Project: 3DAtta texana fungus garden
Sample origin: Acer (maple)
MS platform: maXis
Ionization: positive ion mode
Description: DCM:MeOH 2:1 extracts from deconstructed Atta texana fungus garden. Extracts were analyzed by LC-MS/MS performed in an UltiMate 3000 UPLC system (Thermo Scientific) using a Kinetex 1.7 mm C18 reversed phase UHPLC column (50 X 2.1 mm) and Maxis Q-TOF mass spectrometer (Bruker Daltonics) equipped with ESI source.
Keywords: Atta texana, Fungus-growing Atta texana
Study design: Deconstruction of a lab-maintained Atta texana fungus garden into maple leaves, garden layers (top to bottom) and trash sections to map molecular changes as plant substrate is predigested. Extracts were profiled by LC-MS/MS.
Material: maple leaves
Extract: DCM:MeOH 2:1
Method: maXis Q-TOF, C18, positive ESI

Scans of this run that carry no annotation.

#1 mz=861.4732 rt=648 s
<mz>133.1037 203.1844 228.9752 241.1920 270.9814 283.0205 406.2580 582.2475 583.2543 584.2629 605.2349 606.2420 607.2595 861.4734</mz>
<intensity>18 24 21 24 40 20 18 43 192 83 97 25 22 999</intensity>

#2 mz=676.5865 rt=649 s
<mz>97.1005 109.1037 157.0883 167.0705 212.1197 234.1258 283.2628 312.1542 319.1718 495.2731 559.4823 614.5275 663.4656 676.5892</mz>
<intensity>71 70 90 126 65 78 104 65 82 133 75 73 69 999</intensity>

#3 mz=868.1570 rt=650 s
<mz>115.1116 117.0959 157.1219 173.1530 175.1302 214.1563 231.1924 233.1782 270.2249 291.2182 365.2892 639.5038 864.4895 865.4918</mz>
<intensity>534 374 179 999 230 262 739 359 162 176 160 347 526 632</intensity>

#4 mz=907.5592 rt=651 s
<mz>525.2512 541.2454 542.2543 553.2426 582.2423 584.2667 585.2679 586.2692 628.2552 629.2607 630.2671 863.5669 864.5763 907.5591</mz>
<intensity>264 167 116 129 119 761 999 279 473 471 171 165 108 348</intensity>

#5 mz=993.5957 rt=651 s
<mz>581.2560 595.2532 596.2693 597.2356 597.2686 641.2625 651.2368 683.2731 684.2724 685.2878 874.5597 961.5730 962.5771 963.5685</mz>
<intensity>76 67 419 62 135 84 89 999 290 165 137 238 148 104</intensity>

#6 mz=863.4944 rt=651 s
<mz>119.0878 301.2181 499.2669 567.2271 582.2487 583.2578 584.2587 601.2574 605.2375 606.2335 607.2589 861.4817 861.6589 863.4904</mz>
<intensity>26 25 25 25 97 409 127 23 101 42 43 999 31 516</intensity>

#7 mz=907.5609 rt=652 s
<mz>524.2427 525.2427 541.2415 581.2406 582.2454 584.2658 585.2703 586.2707 587.2710 628.2538 629.2622 630.2690 863.5691 907.5582</mz>
<intensity>168 182 156 123 147 915 999 357 122 405 462 175 237 442</intensity>

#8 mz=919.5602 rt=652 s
<mz>580.2321 581.2277 582.2440 597.2335 598.2380 599.2453 607.2567 623.2529 641.2619 642.2731 861.4781 873.5571 901.5424 919.5576</mz>
<intensity>127 123 95 999 440 193 99 121 422 106 103 111 95 247</intensity>

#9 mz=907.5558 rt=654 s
<mz>525.2463 541.2404 582.2422 584.2609 585.2703 586.2663 591.2581 592.2609 628.2546 629.2569 630.2567 863.5681 905.7355 907.5603</mz>
<intensity>195 175 177 725 999 333 225 163 417 553 225 155 204 338</intensity>

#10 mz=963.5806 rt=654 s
<mz>593.2408 594.2363 621.2343 622.2385 623.2393 635.2468 652.2528 653.2637 654.2628 913.5455 931.5599 932.5551 933.5681 963.5784</mz>
<intensity>114 57 999 354 105 211 75 267 114 81 102 65 60 174</intensity>

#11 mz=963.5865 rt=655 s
<mz>566.2503 567.2543 593.2397 621.2333 622.2345 623.2368 635.2570 636.2479 653.2606 654.2687 655.2577 913.5482 931.5784 963.5870</mz>
<intensity>218 223 144 864 339 91 212 93 999 195 112 169 148 215</intensity>

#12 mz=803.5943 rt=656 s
<mz>109.1038 132.1050 187.0100 187.0351 188.0403 205.0470 278.1373 621.5361 639.5486 640.5529 641.5641 785.5902 786.5753 803.5906</mz>
<intensity>38 26 31 692 68 98 29 19 999 406 88 48 21 781</intensity>
